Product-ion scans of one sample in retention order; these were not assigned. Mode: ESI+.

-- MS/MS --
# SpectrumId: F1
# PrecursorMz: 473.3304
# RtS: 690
质荷比	相对强度
89.053	0.346
113.131	0.192
121.064	0.216
133.081	0.524
165.090	0.255
177.109	0.351
210.116	0.168
221.148	0.192
226.119	0.159
233.194	0.255
239.145	0.173
277.216	0.322
303.676	0.159
359.207	1.000
409.236	0.240
464.808	0.183
467.293	0.178
471.328	0.447

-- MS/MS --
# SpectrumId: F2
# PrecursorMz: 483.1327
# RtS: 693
质荷比	相对强度
89.061	0.068
121.062	0.060
177.126	0.058
202.010	0.060
226.060	0.094
233.185	0.098
257.109	0.077
277.220	0.094
298.675	0.079
300.076	0.079
358.074	0.085
372.107	0.075
373.101	0.073
374.104	0.085
413.265	0.111
471.343	0.073
481.257	0.584
483.133	1.000

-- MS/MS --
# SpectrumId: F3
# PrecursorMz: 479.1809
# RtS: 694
质荷比	相对强度
221.088	0.243
223.062	0.347
225.044	1.000
226.036	0.269
281.055	0.202
285.012	0.420
286.011	0.306
297.082	0.425
298.082	0.295
299.067	0.860
300.059	0.363
301.057	0.212
327.198	0.233
355.074	0.269
371.104	0.394
459.278	0.233
476.301	0.202
477.293	0.425

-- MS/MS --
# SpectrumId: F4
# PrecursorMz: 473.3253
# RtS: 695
质荷比	相对强度
89.056	0.763
121.060	0.316
131.075	0.246
133.089	0.293
134.082	0.219
165.089	0.391
249.063	0.279
277.217	0.228
305.138	0.465
359.205	0.544
361.192	0.967
408.751	0.214
409.753	0.233
417.257	0.619
418.261	0.460
464.813	0.321
471.333	0.525
473.320	1.000

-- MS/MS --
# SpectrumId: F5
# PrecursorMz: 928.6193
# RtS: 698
质荷比	相对强度
89.056	0.229
115.035	0.095
133.086	0.261
218.085	0.082
226.950	0.098
234.192	0.090
239.096	0.106
243.117	0.082
259.214	0.112
353.038	0.087
377.899	0.082
669.412	0.101
678.536	0.082
757.472	0.256
758.456	0.114
774.416	0.076
801.475	0.114
928.616	1.000

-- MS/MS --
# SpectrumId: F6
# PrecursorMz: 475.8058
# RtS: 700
质荷比	相对强度
89.056	0.869
113.131	0.382
121.062	0.599
133.084	0.704
147.076	0.368
149.095	0.401
166.094	0.460
210.110	0.276
225.128	0.263
233.191	0.322
277.213	0.309
299.055	0.276
320.195	0.276
409.255	0.362
411.237	0.697
459.282	0.493
465.326	0.493
467.294	1.000

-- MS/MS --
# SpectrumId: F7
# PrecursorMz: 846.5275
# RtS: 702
质荷比	相对强度
159.109	0.029
241.117	0.025
271.151	0.039
287.146	0.057
567.169	0.026
576.370	0.040
598.216	0.034
611.357	0.027
655.107	0.030
697.280	0.031
713.461	0.035
757.474	0.029
809.987	0.025
825.559	0.044
842.514	0.050
842.566	0.152
843.570	0.081
846.527	1.000

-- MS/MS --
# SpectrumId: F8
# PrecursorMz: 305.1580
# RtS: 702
质荷比	相对强度
91.053	0.059
162.902	0.192
236.887	0.066
262.797	0.122
262.836	0.077
282.942	0.105
302.117	0.073
303.141	0.129
305.157	1.000

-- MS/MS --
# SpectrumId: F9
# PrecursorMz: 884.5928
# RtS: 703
质荷比	相对强度
89.057	0.139
105.067	0.036
126.105	0.040
133.082	0.073
134.085	0.032
147.078	0.120
193.098	0.034
233.188	0.290
234.193	0.053
277.213	0.140
411.031	0.034
422.307	0.052
603.432	0.041
713.444	0.180
790.605	0.044
867.570	0.208
868.566	0.079
884.592	1.000

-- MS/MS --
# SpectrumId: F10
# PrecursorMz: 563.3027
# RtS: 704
质荷比	相对强度
133.082	0.025
177.111	0.020
419.226	0.071
420.234	0.033
433.210	0.021
434.222	0.020
434.252	0.029
435.255	0.032
447.221	0.065
448.223	0.024
448.260	0.030
461.237	0.040
462.244	0.026
507.281	0.025
535.285	0.050
560.386	0.023
561.374	0.020
563.304	1.000

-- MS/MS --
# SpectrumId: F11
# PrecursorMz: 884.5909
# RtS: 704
质荷比	相对强度
89.057	0.132
121.061	0.051
133.082	0.125
134.085	0.039
149.097	0.060
165.088	0.077
184.885	0.045
231.171	0.048
233.186	0.087
234.190	0.045
277.218	0.140
321.244	0.039
510.187	0.039
713.438	0.174
714.453	0.064
867.572	0.099
868.543	0.043
884.595	1.000

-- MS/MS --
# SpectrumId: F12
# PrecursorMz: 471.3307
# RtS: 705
质荷比	相对强度
89.054	0.281
91.050	0.131
121.063	0.167
122.064	0.140
133.083	0.539
147.079	0.145
165.088	0.339
177.111	0.303
178.108	0.122
188.097	0.204
200.130	0.118
237.135	0.127
315.203	0.136
359.208	1.000
360.211	0.258
361.221	0.149
465.324	0.145
465.823	0.136

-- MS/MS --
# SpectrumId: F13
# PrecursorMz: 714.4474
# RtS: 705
质荷比	相对强度
89.057	0.018
218.074	0.022
234.196	0.019
262.258	0.027
271.153	0.019
287.143	0.022
359.213	0.019
375.199	0.053
463.252	0.056
479.242	0.023
516.489	0.020
641.354	0.064
642.345	0.017
697.558	0.037
710.506	0.059
711.460	0.024
712.499	0.027
714.447	1.000

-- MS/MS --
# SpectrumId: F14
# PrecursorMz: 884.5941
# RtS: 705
质荷比	相对强度
87.040	0.054
89.058	0.053
131.066	0.036
133.083	0.065
147.078	0.063
177.111	0.047
201.077	0.030
233.190	0.134
277.213	0.117
281.167	0.032
478.788	0.028
690.919	0.028
713.448	0.146
714.450	0.032
715.454	0.028
867.573	0.053
869.547	0.030
884.594	1.000

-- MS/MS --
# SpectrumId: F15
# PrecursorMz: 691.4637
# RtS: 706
质荷比	相对强度
90.060	0.284
133.983	0.263
147.078	0.526
165.094	0.347
178.112	0.326
191.084	0.316
209.120	0.368
233.186	0.790
277.220	0.432
303.240	0.263
309.191	0.610
353.218	0.411
365.270	0.295
625.401	0.705
647.443	0.316
688.395	0.326
688.444	0.337
691.468	1.000

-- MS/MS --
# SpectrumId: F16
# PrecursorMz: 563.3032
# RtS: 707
质荷比	相对强度
121.066	0.065
133.081	0.075
221.137	0.070
233.194	0.071
277.222	0.075
278.219	0.083
419.219	0.075
420.220	0.065
433.207	0.064
433.238	0.104
435.255	0.128
447.220	0.123
448.214	0.094
462.226	0.067
535.303	0.093
560.369	0.161
561.379	0.177
563.303	1.000

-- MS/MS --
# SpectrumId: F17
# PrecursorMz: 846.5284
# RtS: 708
质荷比	相对强度
133.085	0.039
215.088	0.075
227.123	0.062
262.108	0.042
273.132	0.038
287.144	0.055
507.278	0.037
523.268	0.035
595.336	0.043
611.328	0.048
713.455	0.040
774.445	0.039
825.509	0.035
842.502	0.045
842.581	0.146
843.591	0.135
844.520	0.045
846.528	1.000

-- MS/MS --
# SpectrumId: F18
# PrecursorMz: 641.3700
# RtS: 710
质荷比	相对强度
89.055	0.040
267.157	0.047
301.675	0.049
331.168	0.039
344.973	0.046
353.230	0.044
353.943	0.042
369.800	0.044
390.729	0.047
449.292	0.039
560.926	0.074
607.583	0.039
619.340	0.047
621.408	0.044
626.389	0.040
637.810	0.051
639.367	0.309
641.371	1.000

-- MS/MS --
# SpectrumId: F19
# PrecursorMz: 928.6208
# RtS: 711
质荷比	相对强度
87.039	0.195
89.051	0.091
135.070	0.061
163.104	0.063
221.136	0.071
233.191	0.154
234.195	0.089
247.209	0.076
277.211	0.232
521.273	0.065
631.130	0.071
754.948	0.061
757.471	0.312
758.484	0.141
759.472	0.108
912.598	0.065
926.658	0.307
928.621	1.000

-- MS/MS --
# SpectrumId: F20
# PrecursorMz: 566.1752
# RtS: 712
质荷比	相对强度
147.063	0.148
225.043	0.158
281.048	0.137
282.047	0.153
299.062	1.000
300.060	0.422
301.064	0.235
344.976	0.249
359.029	0.144
415.040	0.244
416.038	0.196
503.114	0.452
504.122	0.338
505.113	0.256
506.105	0.192
547.347	0.160
563.302	0.224
564.358	0.132

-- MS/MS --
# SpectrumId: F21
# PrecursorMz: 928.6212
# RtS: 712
质荷比	相对强度
89.053	0.135
120.053	0.090
177.116	0.090
233.191	0.258
261.217	0.096
279.164	0.099
279.222	0.123
288.152	0.105
425.061	0.117
625.384	0.156
728.791	0.093
757.464	0.377
758.476	0.222
861.488	0.099
911.579	0.108
926.596	0.096
926.652	0.314
928.618	1.000

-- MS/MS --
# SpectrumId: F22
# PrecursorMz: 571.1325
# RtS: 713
质荷比	相对强度
89.055	0.637
121.060	0.269
133.083	0.370
147.080	0.161
165.089	0.223
177.106	0.159
177.124	0.140
233.150	0.117
233.193	1.000
277.216	0.823
300.056	0.175
321.253	0.110
447.255	0.209
505.108	0.184
543.113	0.113
559.382	0.503
569.311	0.372
571.133	0.712

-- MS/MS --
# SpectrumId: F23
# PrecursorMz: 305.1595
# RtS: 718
质荷比	相对强度
87.972	0.049
115.035	0.054
162.907	0.057
232.854	0.054
239.893	0.030
249.881	0.079
303.128	0.106
305.162	1.000

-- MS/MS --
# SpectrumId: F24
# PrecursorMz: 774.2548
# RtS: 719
质荷比	相对强度
91.054	0.192
223.058	0.357
225.041	0.198
285.015	0.341
286.012	0.250
297.083	0.198
299.063	0.559
355.074	0.799
356.072	0.276
357.073	0.185
359.027	0.172
371.103	1.000
372.101	0.367
373.101	0.205
429.093	0.240
445.123	0.296
446.119	0.214
771.447	0.247

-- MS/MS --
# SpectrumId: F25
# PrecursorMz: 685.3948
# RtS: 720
质荷比	相对强度
87.040	0.036
152.963	0.030
167.056	0.036
255.182	0.029
275.244	0.029
284.813	0.034
293.103	0.027
299.045	0.029
310.304	0.030
353.280	0.030
493.317	0.029
625.407	0.031
626.429	0.043
627.907	0.034
682.180	0.029
682.548	0.029
683.398	0.253
685.398	1.000

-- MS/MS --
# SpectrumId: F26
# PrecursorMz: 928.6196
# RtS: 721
质荷比	相对强度
89.056	0.092
121.063	0.200
133.079	0.101
145.065	0.085
147.079	0.087
165.096	0.063
177.112	0.120
233.192	0.185
246.185	0.070
277.206	0.197
315.194	0.089
757.473	0.232
911.591	0.099
924.001	0.070
924.532	0.073
926.653	0.089
926.701	0.070
928.622	1.000

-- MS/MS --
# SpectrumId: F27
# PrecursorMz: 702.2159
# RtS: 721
质荷比	相对强度
223.065	0.561
225.043	0.719
226.047	0.193
266.999	0.193
281.053	0.180
285.012	0.594
297.083	0.293
299.064	0.869
300.063	0.178
355.072	0.831
356.073	0.239
359.032	0.490
371.103	1.000
372.102	0.453
373.099	0.248
429.092	0.252
445.123	0.467
446.122	0.227

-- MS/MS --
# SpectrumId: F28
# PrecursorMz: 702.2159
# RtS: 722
质荷比	相对强度
167.055	0.174
223.064	0.409
225.043	0.460
226.045	0.141
266.999	0.147
285.012	0.378
297.082	0.273
299.064	0.579
300.063	0.164
355.071	0.502
356.070	0.170
359.030	0.259
371.103	1.000
372.103	0.344
373.101	0.276
429.088	0.264
445.122	0.528
446.122	0.200

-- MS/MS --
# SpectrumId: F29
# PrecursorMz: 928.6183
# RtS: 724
质荷比	相对强度
89.057	0.090
90.057	0.074
115.048	0.077
118.975	0.083
133.092	0.070
175.072	0.083
184.888	0.072
233.194	0.117
235.023	0.090
259.201	0.097
277.216	0.102
692.976	0.072
757.474	0.436
758.471	0.138
862.438	0.081
911.580	0.129
913.598	0.077
928.625	1.000

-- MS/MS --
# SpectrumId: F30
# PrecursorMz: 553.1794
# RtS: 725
质荷比	相对强度
89.059	0.075
149.076	0.092
225.043	0.084
227.024	0.118
228.036	0.081
229.027	0.081
251.166	0.081
275.127	0.078
313.277	0.078
373.105	0.084
377.942	0.109
385.462	0.092
494.750	0.081
538.625	0.075
550.636	0.164
551.317	0.559
551.628	0.156
553.177	1.000

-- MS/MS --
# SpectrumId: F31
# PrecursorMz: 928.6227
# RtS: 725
质荷比	相对强度
87.021	0.050
87.039	0.053
89.057	0.232
133.083	0.055
193.131	0.053
233.190	0.185
244.946	0.055
407.145	0.053
494.310	0.060
514.704	0.047
628.778	0.047
713.444	0.050
757.461	0.235
758.475	0.129
759.448	0.052
800.513	0.049
911.583	0.104
928.623	1.000

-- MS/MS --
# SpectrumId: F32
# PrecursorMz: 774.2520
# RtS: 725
质荷比	相对强度
167.055	0.159
223.069	0.209
225.037	0.229
226.048	0.349
285.010	0.656
297.084	0.349
299.064	0.612
301.057	0.246
355.074	0.667
356.070	0.249
359.030	0.486
371.101	1.000
372.106	0.363
373.104	0.243
429.092	0.533
445.127	0.528
446.115	0.318
771.448	0.184

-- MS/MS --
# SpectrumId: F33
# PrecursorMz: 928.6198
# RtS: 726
质荷比	相对强度
89.056	0.379
133.085	0.240
233.191	0.110
234.194	0.150
245.150	0.087
317.155	0.087
340.786	0.075
394.925	0.075
408.025	0.104
464.889	0.084
523.302	0.078
727.373	0.095
757.478	0.286
758.443	0.084
758.475	0.092
911.555	0.092
911.607	0.118
928.618	1.000

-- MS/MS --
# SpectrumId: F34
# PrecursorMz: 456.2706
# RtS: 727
质荷比	相对强度
87.040	0.097
89.055	0.237
113.127	0.107
122.067	0.097
133.083	0.244
147.071	0.087
165.088	0.184
166.087	0.097
188.097	0.094
210.112	0.100
230.871	0.117
241.132	0.117
242.936	0.094
389.213	0.100
407.080	0.104
446.282	0.244
454.202	0.094
456.272	1.000

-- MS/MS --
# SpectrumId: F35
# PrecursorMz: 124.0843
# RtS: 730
质荷比	相对强度
123.959	0.065
124.033	0.055
124.051	0.110
124.083	1.000

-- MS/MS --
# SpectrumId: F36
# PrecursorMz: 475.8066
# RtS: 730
质荷比	相对强度
89.056	0.812
133.084	0.722
147.080	0.353
177.116	0.376
210.112	0.286
234.195	0.346
254.145	0.662
277.217	1.000
278.225	0.346
408.754	0.564
411.229	0.993
451.224	0.301
459.280	0.323
464.818	0.504
465.330	0.376
467.299	0.504
467.797	0.323
468.303	0.286

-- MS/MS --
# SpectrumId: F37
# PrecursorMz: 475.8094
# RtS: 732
质荷比	相对强度
89.054	0.584
91.074	0.472
113.129	0.416
121.057	0.382
122.068	0.494
133.085	0.528
149.091	0.427
155.028	0.405
165.092	0.663
221.138	0.517
233.188	0.416
277.217	0.472
400.739	0.506
411.229	0.528
411.730	0.393
464.810	0.764
467.292	1.000
467.797	0.483

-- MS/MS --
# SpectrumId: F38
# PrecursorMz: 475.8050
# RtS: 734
质荷比	相对强度
87.034	0.441
89.055	0.709
133.081	0.699
177.120	0.538
199.126	0.376
210.121	0.667
233.187	0.462
243.155	0.613
277.213	0.430
282.184	0.387
304.198	0.527
407.205	0.419
409.279	0.452
411.227	1.000
411.727	0.656
437.234	0.376
459.287	0.677
464.821	0.516

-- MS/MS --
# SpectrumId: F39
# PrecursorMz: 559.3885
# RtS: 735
质荷比	相对强度
89.056	0.563
133.082	0.788
147.076	0.396
177.115	0.328
230.156	0.172
233.189	0.788
265.172	0.437
277.219	0.914
315.212	0.184
320.185	0.172
321.245	0.408
359.216	0.207
415.246	0.172
433.346	0.207
447.269	0.443
515.357	0.287
552.864	0.178
559.390	1.000

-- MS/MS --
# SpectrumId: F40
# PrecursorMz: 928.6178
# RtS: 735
质荷比	相对强度
89.053	0.127
117.071	0.116
133.082	0.195
209.111	0.232
233.201	0.172
235.026	0.105
235.177	0.101
277.217	0.311
479.031	0.112
559.516	0.101
625.413	0.180
638.287	0.109
713.435	0.112
757.472	0.648
757.549	0.124
758.475	0.389
801.515	0.127
928.619	1.000

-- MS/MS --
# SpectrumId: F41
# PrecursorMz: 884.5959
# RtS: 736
质荷比	相对强度
89.055	0.058
119.045	0.031
121.060	0.048
133.085	0.102
177.112	0.033
233.192	0.090
247.204	0.030
255.180	0.031
277.218	0.052
278.223	0.031
331.171	0.034
713.448	0.156
714.380	0.033
714.440	0.060
867.575	0.086
868.585	0.045
882.613	0.033
884.596	1.000

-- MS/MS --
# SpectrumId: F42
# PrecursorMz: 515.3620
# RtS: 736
质荷比	相对强度
87.040	0.320
133.079	0.373
155.101	0.260
165.087	0.550
166.091	0.213
175.072	0.219
177.117	0.266
191.097	0.254
233.191	0.260
277.215	0.308
326.243	0.207
403.236	0.604
404.235	0.231
405.251	0.207
455.257	0.314
508.846	0.396
511.318	0.479
515.365	1.000

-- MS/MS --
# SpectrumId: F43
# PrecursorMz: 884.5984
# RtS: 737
质荷比	相对强度
89.057	0.061
133.086	0.112
147.085	0.065
165.091	0.048
177.112	0.087
190.117	0.037
211.137	0.036
233.191	0.093
233.222	0.033
271.152	0.060
277.222	0.105
713.450	0.190
714.455	0.152
715.444	0.058
835.457	0.059
867.578	0.060
882.618	0.063
884.597	1.000

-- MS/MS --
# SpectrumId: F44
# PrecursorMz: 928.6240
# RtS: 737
质荷比	相对强度
87.036	0.079
89.052	0.085
121.061	0.122
133.083	0.095
195.004	0.074
233.187	0.166
277.223	0.153
303.155	0.081
391.828	0.061
624.729	0.061
713.448	0.169
714.452	0.074
757.470	0.293
758.483	0.207
759.515	0.081
911.603	0.167
912.588	0.088
928.627	1.000

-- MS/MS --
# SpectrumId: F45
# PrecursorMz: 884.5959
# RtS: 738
质荷比	相对强度
89.056	0.114
120.050	0.037
121.067	0.043
133.084	0.079
147.077	0.052
149.096	0.040
165.090	0.054
233.190	0.215
277.216	0.201
290.049	0.034
347.279	0.034
611.326	0.087
713.445	0.259
714.459	0.113
715.457	0.057
867.584	0.101
868.566	0.059
884.592	1.000

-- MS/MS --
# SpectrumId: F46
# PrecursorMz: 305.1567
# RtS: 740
质荷比	相对强度
161.119	0.043
162.907	0.061
184.889	0.036
215.976	0.043
220.111	0.066
289.099	0.050
303.135	0.208
305.156	1.000

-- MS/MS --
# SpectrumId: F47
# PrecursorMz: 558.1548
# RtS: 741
质荷比	相对强度
121.063	0.092
133.083	0.164
177.110	0.127
224.068	0.079
226.039	0.079
226.064	0.123
227.043	0.088
228.044	0.103
277.210	0.090
285.006	0.147
285.040	0.083
299.080	0.146
300.063	0.179
302.059	0.081
357.059	0.116
373.100	0.221
374.107	0.083
558.155	1.000

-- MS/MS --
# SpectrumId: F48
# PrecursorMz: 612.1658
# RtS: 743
质荷比	相对强度
223.062	0.601
224.061	0.106
225.042	0.424
226.045	0.110
227.039	0.155
281.055	0.107
285.010	0.113
297.081	0.598
298.083	0.199
299.063	1.000
300.065	0.207
301.068	0.166
355.072	0.716
356.075	0.203
357.073	0.108
373.079	0.116
609.359	0.257
610.369	0.128

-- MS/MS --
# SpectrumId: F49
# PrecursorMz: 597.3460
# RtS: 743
质荷比	相对强度
223.066	0.514
225.043	0.599
281.049	0.148
282.057	0.076
283.031	0.153
285.011	0.151
297.083	0.609
298.084	0.137
299.061	1.000
300.057	0.176
301.064	0.151
355.073	0.438
356.068	0.224
357.068	0.155
360.074	0.072
371.110	0.095
595.350	0.469
597.339	0.924

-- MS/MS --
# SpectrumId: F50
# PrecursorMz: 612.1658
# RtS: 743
质荷比	相对强度
223.064	0.563
224.065	0.140
225.044	0.549
226.044	0.140
227.042	0.122
281.053	0.177
283.031	0.127
285.012	0.165
297.083	0.698
298.085	0.203
299.062	1.000
300.062	0.193
301.059	0.124
355.072	0.522
356.073	0.184
371.106	0.157
373.082	0.117
609.362	0.144

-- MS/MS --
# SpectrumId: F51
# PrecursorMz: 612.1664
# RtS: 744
质荷比	相对强度
223.064	0.721
224.065	0.126
225.045	0.724
226.047	0.120
281.051	0.177
283.031	0.134
297.084	0.768
298.084	0.229
299.064	1.000
300.063	0.307
301.061	0.169
355.070	0.682
356.073	0.263
357.069	0.143
371.102	0.195
373.083	0.127
609.363	0.151
610.372	0.082

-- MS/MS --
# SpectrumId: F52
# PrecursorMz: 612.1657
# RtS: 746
质荷比	相对强度
223.065	0.574
224.062	0.234
225.042	0.762
226.047	0.138
227.028	0.125
267.003	0.127
281.052	0.260
283.032	0.131
285.009	0.235
297.084	0.527
299.064	1.000
300.063	0.358
355.072	0.392
356.070	0.268
357.066	0.168
371.104	0.186
609.368	0.177
610.371	0.103

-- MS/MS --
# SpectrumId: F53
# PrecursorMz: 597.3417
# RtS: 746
质荷比	相对强度
180.981	0.049
209.021	0.050
213.131	0.050
223.065	0.179
224.066	0.057
225.039	0.133
267.002	0.053
281.050	0.076
283.028	0.080
285.012	0.071
286.009	0.094
297.084	0.157
299.062	0.508
300.063	0.157
355.071	0.352
356.068	0.064
595.351	0.347
597.341	1.000

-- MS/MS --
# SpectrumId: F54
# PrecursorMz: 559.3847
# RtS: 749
质荷比	相对强度
80.943	0.182
83.044	0.187
89.056	0.305
95.049	0.217
133.082	0.739
165.091	0.172
177.110	0.315
211.137	0.217
232.131	0.172
233.195	0.227
265.159	0.163
277.218	0.305
278.218	0.163
303.233	0.187
433.789	0.227
447.258	0.320
515.349	0.286
559.388	1.000

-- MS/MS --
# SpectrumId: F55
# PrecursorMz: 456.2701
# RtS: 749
质荷比	相对强度
89.054	0.192
133.085	0.132
144.079	0.103
165.090	0.140
175.088	0.080
177.118	0.089
184.940	0.080
270.146	0.103
272.135	0.083
276.121	0.092
329.154	0.092
333.186	0.086
371.229	0.089
389.209	0.209
445.282	0.183
451.242	0.097
454.255	0.086
456.270	1.000

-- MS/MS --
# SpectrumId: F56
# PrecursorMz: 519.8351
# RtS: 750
质荷比	相对强度
89.054	0.486
133.083	1.000
177.109	0.695
190.904	0.533
199.126	0.562
232.130	0.514
233.196	0.524
345.750	0.409
451.235	0.505
452.775	0.305
455.242	0.324
455.756	0.581
469.286	0.371
505.321	0.381
508.828	0.571
511.836	0.562
517.357	0.686
517.404	0.352

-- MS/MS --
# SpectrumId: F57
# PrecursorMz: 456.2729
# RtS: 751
质荷比	相对强度
89.055	0.195
133.085	0.070
166.101	0.125
199.097	0.068
210.121	0.051
259.121	0.066
283.178	0.074
304.698	0.070
308.966	0.058
389.212	0.169
389.733	0.070
398.220	0.056
411.216	0.074
437.228	0.062
453.217	0.058
453.794	0.076
454.296	0.105
456.272	1.000

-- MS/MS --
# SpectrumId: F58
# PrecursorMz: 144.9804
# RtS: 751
质荷比	相对强度
121.964	1.000
122.966	0.063
123.962	0.104
131.959	0.111
144.980	0.347

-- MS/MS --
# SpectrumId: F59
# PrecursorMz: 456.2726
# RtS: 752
质荷比	相对强度
113.127	0.116
121.063	0.104
182.094	0.128
222.169	0.108
265.168	0.120
277.218	0.143
279.171	0.112
292.161	0.104
298.182	0.159
304.036	0.123
305.185	0.116
352.023	0.108
389.212	0.123
389.726	0.179
405.972	0.104
445.722	0.163
453.805	0.143
456.267	1.000

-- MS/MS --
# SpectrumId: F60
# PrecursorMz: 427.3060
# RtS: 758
质荷比	相对强度
89.056	0.384
99.113	0.192
107.067	0.131
121.063	0.192
133.082	0.214
134.087	0.183
147.067	0.127
165.093	0.406
167.054	0.135
205.124	0.358
227.135	0.105
279.097	0.127
299.151	0.157
315.182	0.506
316.183	0.275
317.181	0.131
417.732	0.114
427.310	1.000

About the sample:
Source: Citrus sinensis
Acquired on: maXis 4G
Sample: material: leaf; extract: ethanol (100%)
Data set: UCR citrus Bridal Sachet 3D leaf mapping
